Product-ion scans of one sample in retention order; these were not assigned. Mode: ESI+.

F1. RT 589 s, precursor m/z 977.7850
59.063|31
184.074|21
745.625|32
782.554|12
782.583|23
783.567|186
783.602|34
783.631|48
783.669|29
789.595|16
837.672|17
895.708|21
917.672|20
977.792|999

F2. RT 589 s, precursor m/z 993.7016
116.969|53
195.036|999
647.500|171
648.504|450
672.508|42
674.522|58
695.518|36
696.509|56
799.646|39
847.666|38
848.681|40
873.684|176
976.750|71
993.704|895

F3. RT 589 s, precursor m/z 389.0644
116.969|293
134.979|41
152.989|24
195.036|999
329.009|21
371.056|170
389.064|59

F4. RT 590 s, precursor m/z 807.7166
59.063|103
184.073|35
507.436|7
510.439|5
522.522|7
545.454|5
547.459|6
624.566|5
748.509|7
790.785|6
807.717|999

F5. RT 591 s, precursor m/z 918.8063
285.221|53
287.237|51
337.273|151
571.471|79
573.482|54
597.486|991
599.501|999
603.531|63
619.524|157
621.484|641
623.501|408
647.500|72
883.711|50
901.723|626

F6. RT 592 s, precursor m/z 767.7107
467.410|532
468.413|745
493.424|576
494.428|999
495.442|298
496.441|575
521.455|374
522.458|824
523.474|80
524.476|203
549.488|281
550.490|772
577.515|207
578.521|637

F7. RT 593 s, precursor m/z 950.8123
83.088|9
100.114|60
574.522|14
599.492|15
619.463|8
756.548|16
879.736|13
890.602|11
890.645|10
923.679|10
923.702|32
933.767|36
933.821|16
950.803|999

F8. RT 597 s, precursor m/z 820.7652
520.443|329
521.451|636
522.459|999
523.462|998
546.458|352
547.465|574
548.474|686
549.478|790
574.490|516
575.494|760
576.504|266
577.508|343
603.524|338
803.700|334

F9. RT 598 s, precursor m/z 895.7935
573.486|362
574.490|659
595.468|121
596.474|249
597.487|451
598.490|915
599.502|410
600.505|813
601.517|99
602.519|214
623.501|97
624.505|255
860.718|98
878.729|999

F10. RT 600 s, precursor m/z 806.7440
184.074|66
507.440|526
509.455|540
521.454|389
533.456|242
535.471|999
547.471|766
549.485|114
561.487|605
563.501|215
575.502|227
589.516|134
603.534|50
789.693|60

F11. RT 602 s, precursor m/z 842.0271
184.070|475
521.455|589
544.521|396
544.546|568
553.523|520
569.463|264
570.558|317
574.490|371
575.493|531
603.510|326
630.003|999
783.580|867
824.784|508
825.684|254

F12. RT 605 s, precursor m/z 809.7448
59.063|567
184.074|999
494.425|241
509.456|284
510.459|360
535.463|276
536.470|210
537.478|436
538.478|286
549.491|204
550.483|347
551.489|350
626.579|241
792.694|219

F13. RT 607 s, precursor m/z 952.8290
100.113|70
184.073|14
573.498|6
574.490|10
575.500|28
576.496|7
599.500|11
621.485|9
623.506|16
647.498|9
758.566|118
845.540|11
935.738|10
952.820|999

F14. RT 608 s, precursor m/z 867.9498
535.476|499
549.488|327
550.489|719
552.516|451
553.520|313
559.464|335
573.484|538
575.502|355
576.513|276
577.512|320
578.527|500
579.523|999
580.527|796
850.723|247

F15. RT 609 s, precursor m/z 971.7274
195.036|999
339.289|92
340.293|52
623.500|115
624.509|174
625.517|392
626.523|731
649.521|191
650.522|414
652.542|51
671.500|52
672.501|141
698.526|83
954.758|240

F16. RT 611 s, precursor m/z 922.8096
313.257|176
337.275|69
573.490|100
575.505|881
577.512|68
599.505|178
601.521|544
623.505|367
625.521|999
627.535|108
649.521|808
651.537|208
887.750|64
905.762|893

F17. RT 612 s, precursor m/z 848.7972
547.474|184
548.477|561
549.483|839
550.492|988
551.495|988
573.489|213
574.493|764
575.497|999
576.508|807
577.510|914
601.520|96
602.524|402
603.527|550
831.735|340

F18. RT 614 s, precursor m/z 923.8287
313.254|105
339.290|78
575.502|304
576.507|500
601.519|561
602.522|999
604.535|114
623.503|186
624.507|407
625.518|350
626.522|759
649.519|208
650.521|535
906.761|923

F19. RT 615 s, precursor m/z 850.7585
549.478|50
550.485|72
551.492|113
552.499|100
553.503|69
575.493|75
576.499|110
577.504|125
578.512|86
579.515|65
604.528|37
605.532|35
833.739|30
850.767|999

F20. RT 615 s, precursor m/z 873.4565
263.237|67
573.487|466
574.490|465
575.501|999
576.504|762
577.518|187
578.522|223
599.502|747
600.505|680
601.518|354
602.521|423
838.734|85
855.742|128
856.745|615

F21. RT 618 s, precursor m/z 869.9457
535.467|465
535.510|183
537.471|122
537.492|735
549.491|460
561.491|689
563.504|410
572.576|532
575.501|999
577.528|105
589.516|128
598.573|104
603.542|280
811.586|200

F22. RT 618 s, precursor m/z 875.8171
574.492|201
575.497|496
576.504|791
577.510|999
578.515|899
579.526|250
580.527|194
600.507|338
601.510|739
602.515|737
603.524|215
604.528|219
840.737|72
858.755|717

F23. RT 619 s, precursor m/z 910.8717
563.503|227
577.517|168
589.520|999
591.535|103
601.517|157
611.505|326
612.611|125
613.517|263
623.505|190
625.520|217
637.519|172
651.535|145
892.847|786
893.759|462

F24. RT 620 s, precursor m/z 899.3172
339.290|53
575.504|130
576.507|80
599.503|945
600.508|550
601.518|999
602.522|569
603.535|376
604.538|244
625.519|129
626.523|94
864.751|52
881.760|249
882.762|398

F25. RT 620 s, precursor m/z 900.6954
575.501|64
576.505|126
577.510|134
599.502|264
600.506|750
601.512|999
602.522|756
603.526|910
604.538|318
605.541|336
626.522|124
627.526|165
865.755|102
883.766|813

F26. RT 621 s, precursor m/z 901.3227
596.856|468
597.862|262
599.500|211
600.504|658
601.510|999
602.519|878
603.525|966
604.532|563
605.539|346
612.884|216
627.526|161
883.760|521
884.764|363
901.316|960

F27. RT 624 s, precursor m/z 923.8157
311.237|73
575.503|70
576.508|105
577.518|698
578.522|999
601.517|53
602.522|93
623.505|157
624.505|330
626.523|75
649.519|133
650.522|314
905.847|63
906.762|268

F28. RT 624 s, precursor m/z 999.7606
116.967|55
143.117|42
195.036|999
575.503|27
576.510|42
577.525|64
578.519|28
849.790|54
853.724|46
879.739|36
939.741|86
982.693|114
982.799|25
999.760|896

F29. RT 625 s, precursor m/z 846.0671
252.271|171
369.356|697
546.564|999
548.561|253
549.487|703
573.460|155
573.489|641
574.499|197
575.506|466
576.499|156
600.496|212
601.522|265
828.789|671
828.837|286

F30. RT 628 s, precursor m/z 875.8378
263.238|84
265.254|49
313.275|43
575.502|759
576.505|990
577.517|684
578.520|888
601.517|740
602.521|999
603.537|191
604.536|378
840.751|80
858.761|479
872.977|81

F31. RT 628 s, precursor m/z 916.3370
59.063|20
609.896|12
610.872|89
611.879|859
612.886|784
613.892|332
614.895|36
913.394|11
916.337|999

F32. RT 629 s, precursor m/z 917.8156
59.063|21
611.878|44
612.886|570
613.892|999
614.896|97
917.819|238

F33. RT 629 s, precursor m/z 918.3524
611.898|27
612.886|220
613.890|999
614.898|214
615.896|16
915.401|14
918.349|712

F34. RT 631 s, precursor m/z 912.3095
577.518|42
591.536|152
599.506|77
601.515|101
603.533|111
607.854|203
608.858|213
609.867|210
610.869|148
611.878|113
612.884|59
627.533|65
894.867|124
912.312|999

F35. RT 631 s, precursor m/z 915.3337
59.063|15
609.868|41
610.873|393
611.880|409
612.886|240
613.892|90
614.900|12
615.911|5
896.869|7
915.334|999

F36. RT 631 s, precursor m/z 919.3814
612.884|33
613.892|533
614.896|999
615.898|55

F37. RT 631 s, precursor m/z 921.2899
578.520|42
612.891|26
613.888|326
613.959|34
614.892|837
615.895|999
616.900|989
617.900|39
665.452|22
902.882|52
902.908|26
918.397|21

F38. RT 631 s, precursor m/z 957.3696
59.063|51
74.060|7
74.098|11
100.110|17
603.546|20
604.529|30
940.801|6
957.366|999

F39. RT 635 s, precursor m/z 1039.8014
116.966|29
134.978|43
195.036|999
367.189|24
577.518|23
578.514|20
855.736|88
881.745|65
881.772|36
905.754|37
957.802|63
986.739|21
986.786|39
1004.745|52

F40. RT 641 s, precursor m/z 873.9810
252.270|110
573.484|144
574.491|296
574.591|999
575.501|651
576.505|814
577.517|327
578.521|138
599.498|248
600.509|518
601.523|361
602.518|222
856.747|344
856.855|438

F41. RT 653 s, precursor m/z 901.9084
252.269|89
600.609|142
601.518|325
602.520|673
602.623|999
603.531|264
604.539|423
604.632|137
620.641|87
883.773|330
884.743|58
884.868|423
884.901|125
901.896|85

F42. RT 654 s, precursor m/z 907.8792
59.063|248
577.520|242
578.523|455
579.523|56
603.536|55
604.537|273
605.544|631
606.551|862
607.559|999
608.563|991
609.570|42
633.578|179
634.583|394
890.819|55

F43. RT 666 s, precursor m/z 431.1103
116.969|139
134.981|26
195.037|620
237.084|999
431.112|96

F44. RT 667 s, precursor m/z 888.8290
565.557|90
577.534|67
579.538|68
587.550|58
589.553|999
591.565|639
593.585|137
601.516|214
603.537|303
615.575|326
617.582|141
643.599|83
871.798|132
871.824|92

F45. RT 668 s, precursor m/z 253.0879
59.063|368
88.938|26
114.953|23
116.968|720
134.978|71
152.990|35
193.004|10
195.036|999
253.089|122

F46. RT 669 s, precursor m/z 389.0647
116.969|294
134.979|33
152.989|19
195.037|999
329.007|16
371.056|204
389.066|79

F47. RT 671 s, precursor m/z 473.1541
59.063|39
116.969|148
134.979|35
152.986|11
195.036|921
201.047|17
237.082|999
279.093|193
279.175|12
412.963|18
413.265|11
437.152|11
473.161|135

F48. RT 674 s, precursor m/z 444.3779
59.062|999
121.098|104
129.052|120
195.035|162
250.176|225
250.194|125
315.176|393
384.207|155
384.227|444
409.334|320
409.361|213
427.305|522
427.328|185
427.368|544

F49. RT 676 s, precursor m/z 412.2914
59.063|116
87.046|141
100.114|81
117.093|67
175.140|63
195.037|294
196.040|124
217.017|952
218.022|999
232.979|244
292.999|215
310.970|83
395.261|598
395.390|64

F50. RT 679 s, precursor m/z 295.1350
59.063|11
114.955|11
116.968|450
134.979|51
152.991|19
195.036|814
196.043|13
237.084|999
295.136|39

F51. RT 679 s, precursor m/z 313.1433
59.063|72
65.043|59
91.055|999
121.032|87
149.025|982
205.084|205
222.108|52
226.988|66
239.067|54
255.167|56
269.035|220
295.227|125
296.184|176
296.208|75

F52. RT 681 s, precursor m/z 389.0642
116.968|259
134.979|38
152.988|16
195.036|999
329.009|13
371.053|207
389.066|65

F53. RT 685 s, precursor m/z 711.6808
59.063|337
195.034|80
217.016|187
237.078|59
277.270|127
411.050|257
640.419|145
658.404|98
676.442|545
693.672|251
694.440|435
694.475|151
694.507|151
711.691|999

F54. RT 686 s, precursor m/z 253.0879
59.063|418
88.937|25
114.952|20
116.968|647
134.978|48
152.988|24
195.037|999
253.090|115

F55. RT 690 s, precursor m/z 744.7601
97.101|30
125.134|34
139.147|30
184.074|97
279.235|53
298.273|39
447.488|441
464.521|58
503.471|40
517.503|65
543.589|52
603.526|30
727.732|999
744.756|987

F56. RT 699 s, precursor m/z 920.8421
201.161|17
257.230|19
367.335|44
369.351|125
473.440|16
541.497|19
575.502|22
621.562|45
623.575|999
647.573|124
647.640|24
649.595|34
903.820|26
920.843|808

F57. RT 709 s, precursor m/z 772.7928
97.102|32
111.117|27
125.132|27
184.072|72
279.232|39
298.275|34
447.422|20
475.524|409
492.553|52
517.506|26
571.616|39
643.637|35
755.761|841
772.790|999

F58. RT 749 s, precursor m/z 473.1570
59.063|48
116.968|159
134.979|28
152.990|33
195.036|919
201.051|13
237.083|999
279.094|228
388.207|42
412.959|48
413.240|12
413.332|12
456.232|29
473.159|216

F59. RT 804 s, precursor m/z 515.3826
59.063|173
116.967|56
195.036|246
217.016|139
237.084|291
238.998|365
239.093|80
321.158|35
321.238|104
455.008|824
455.225|105
457.097|64
498.460|105
515.382|999

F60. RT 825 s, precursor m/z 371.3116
59.063|251
116.968|507
129.054|31
134.980|60
184.858|44
195.036|999
232.981|30
268.261|61
268.951|122
293.002|30
310.995|328
329.006|292
353.042|79
354.375|54

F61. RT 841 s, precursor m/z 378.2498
249.185|430
257.966|191
279.096|487
281.008|158
306.206|159
317.985|196
324.218|468
325.221|271
342.228|365
343.239|157
343.315|157
360.232|232
361.236|578
378.250|999

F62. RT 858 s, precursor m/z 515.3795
59.063|137
195.037|254
217.019|129
237.084|188
238.998|273
321.243|75
321.262|72
345.060|65
437.215|66
455.010|678
455.096|138
457.104|67
498.449|113
515.386|999

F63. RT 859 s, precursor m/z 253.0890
59.063|416
88.938|29
114.952|23
116.968|693
134.978|52
152.989|22
195.036|999
253.090|111

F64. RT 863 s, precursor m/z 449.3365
59.063|618
195.037|262
196.040|59
197.037|66
232.991|68
238.992|62
254.976|150
255.093|86
255.126|57
284.974|60
345.014|50
345.233|41
388.989|53
449.341|999

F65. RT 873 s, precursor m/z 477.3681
59.064|439
195.035|650
217.016|156
237.078|101
261.114|237
283.110|192
283.221|330
380.340|64
416.978|333
417.049|400
417.162|250
442.323|172
460.277|175
477.370|999

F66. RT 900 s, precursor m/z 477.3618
59.062|536
116.969|78
195.035|507
217.021|182
261.115|94
283.117|122
283.215|49
283.222|122
315.002|77
334.971|53
416.960|326
417.052|119
442.331|122
477.367|999

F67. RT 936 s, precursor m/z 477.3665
59.063|428
195.037|369
217.019|147
283.111|168
283.224|240
345.092|265
363.309|136
372.998|55
392.204|57
416.953|438
417.054|233
442.322|210
460.289|307
477.370|999

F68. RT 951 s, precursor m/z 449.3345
59.063|999
195.035|403
196.040|156
197.041|139
232.993|189
238.998|70
253.087|72
254.093|145
254.973|230
255.098|112
255.115|66
318.991|59
329.004|120
361.034|118

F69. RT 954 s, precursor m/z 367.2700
59.063|188
173.080|558
195.036|287
220.968|226
238.999|277
263.018|999
284.979|257
296.181|285
306.994|348
309.013|116
314.196|282
332.202|121
349.224|124
350.217|830

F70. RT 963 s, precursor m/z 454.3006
101.061|123
149.020|33
217.018|201
218.022|115
259.066|382
260.069|442
335.055|28
350.122|29
394.140|35
413.267|221
437.232|24
437.345|49
437.438|49
454.299|999

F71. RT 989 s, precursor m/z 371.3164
59.063|260
116.968|448
129.056|40
134.979|35
184.854|32
195.036|999
268.262|48
268.951|93
295.001|35
310.992|266
311.127|19
329.008|294
353.042|88
354.377|27

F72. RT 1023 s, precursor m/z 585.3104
116.969|81
195.036|999
196.038|41
197.040|37
217.019|43
259.063|32
372.067|69
373.073|25
391.070|45
391.313|26
464.955|21
550.392|23
567.088|47
585.308|371

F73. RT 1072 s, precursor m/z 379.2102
76.041|24
116.967|43
149.025|82
195.038|111
217.018|160
233.185|53
251.201|188
280.227|83
298.192|26
308.225|143
326.233|827
344.241|184
362.254|999
379.212|77

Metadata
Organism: Homo sapiens
Run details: clinical group: no significant arthralgia, stayed on therapy; method: positive mode; material: serum; treatment: before aromatase inhibitor therapy; time: baseline
Dataset: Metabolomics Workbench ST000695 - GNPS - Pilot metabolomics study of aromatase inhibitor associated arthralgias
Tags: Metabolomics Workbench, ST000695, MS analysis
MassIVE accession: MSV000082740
